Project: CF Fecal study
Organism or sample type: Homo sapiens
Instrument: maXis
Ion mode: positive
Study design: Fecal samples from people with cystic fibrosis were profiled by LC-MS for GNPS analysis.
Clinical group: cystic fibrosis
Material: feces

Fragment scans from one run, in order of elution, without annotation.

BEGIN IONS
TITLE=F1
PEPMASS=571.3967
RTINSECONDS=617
109.1025 5
152.0050 10
195.0108 5
211.0444 18
233.1771 6
261.1696 6
293.2950 5
371.3545 7
571.3981 100
END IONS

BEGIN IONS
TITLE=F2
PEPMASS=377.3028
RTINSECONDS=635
377.3021 100
377.4066 4
END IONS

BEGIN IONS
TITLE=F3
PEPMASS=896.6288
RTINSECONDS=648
163.0572 7
245.2275 6
247.2418 5
264.2678 21
265.2532 10
272.2576 9
273.2609 6
282.2780 61
283.2807 6
284.2826 5
300.2879 27
301.2933 13
318.3065 6
518.4939 7
536.5076 13
537.5081 6
554.5140 44
555.5160 19
572.5251 100
573.5270 56
574.5284 9
896.6238 9
END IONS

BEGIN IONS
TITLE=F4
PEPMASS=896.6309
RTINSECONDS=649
252.2656 3
264.2673 15
272.2562 6
282.2787 47
283.2831 7
300.2889 12
318.2996 6
344.2794 3
518.4932 3
536.5015 14
537.5032 4
554.5142 35
555.5178 15
572.5251 100
573.5273 40
574.5316 12
734.5776 4
896.6264 8
END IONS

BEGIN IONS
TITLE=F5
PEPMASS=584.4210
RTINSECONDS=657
119.0842 3
145.1009 3
157.0981 5
160.0877 11
171.1159 3
181.1037 3
197.1316 5
209.1325 3
211.0848 6
257.1319 3
271.1081 5
271.1393 4
286.1310 17
286.1914 11
287.1343 4
287.1924 6
299.1385 100
300.1407 27
301.1434 4
364.2729 5
504.3552 4
584.4194 12
END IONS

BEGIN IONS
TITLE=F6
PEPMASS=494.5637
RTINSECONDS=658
242.2504 12
270.2776 15
271.2847 6
477.3946 5
478.3773 5
494.5598 100
END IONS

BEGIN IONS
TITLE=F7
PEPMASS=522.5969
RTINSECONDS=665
270.3181 10
522.5970 100
END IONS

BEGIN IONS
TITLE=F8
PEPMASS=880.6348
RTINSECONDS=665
256.2609 12
264.2672 13
265.2700 7
282.2775 21
283.2780 6
300.2897 25
318.3026 13
319.3041 8
520.5167 10
521.5106 7
536.4988 4
538.5186 58
539.5200 24
540.5181 5
541.5175 5
556.5306 100
557.5322 39
558.5381 10
718.5740 6
880.6305 16
END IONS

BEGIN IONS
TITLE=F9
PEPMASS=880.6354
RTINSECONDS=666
236.2389 4
239.2350 5
256.2618 9
264.2681 10
265.2728 6
270.2789 5
282.2806 21
283.2862 4
300.2893 26
318.3002 21
319.3040 8
520.5029 12
521.5080 4
538.5198 43
539.5222 9
556.5287 100
556.6208 4
557.5330 32
558.5375 13
718.5854 13
719.5927 4
880.6274 10
END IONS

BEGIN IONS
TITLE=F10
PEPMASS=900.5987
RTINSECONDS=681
605.5092 4
900.6011 100
END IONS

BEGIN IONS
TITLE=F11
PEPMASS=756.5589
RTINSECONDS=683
184.0717 10
339.2985 5
502.3346 5
756.5596 100
END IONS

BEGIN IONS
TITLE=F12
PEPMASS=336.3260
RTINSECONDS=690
100.0769 5
121.1026 5
168.0372 4
266.2830 4
278.2801 3
308.3298 5
336.3258 100
END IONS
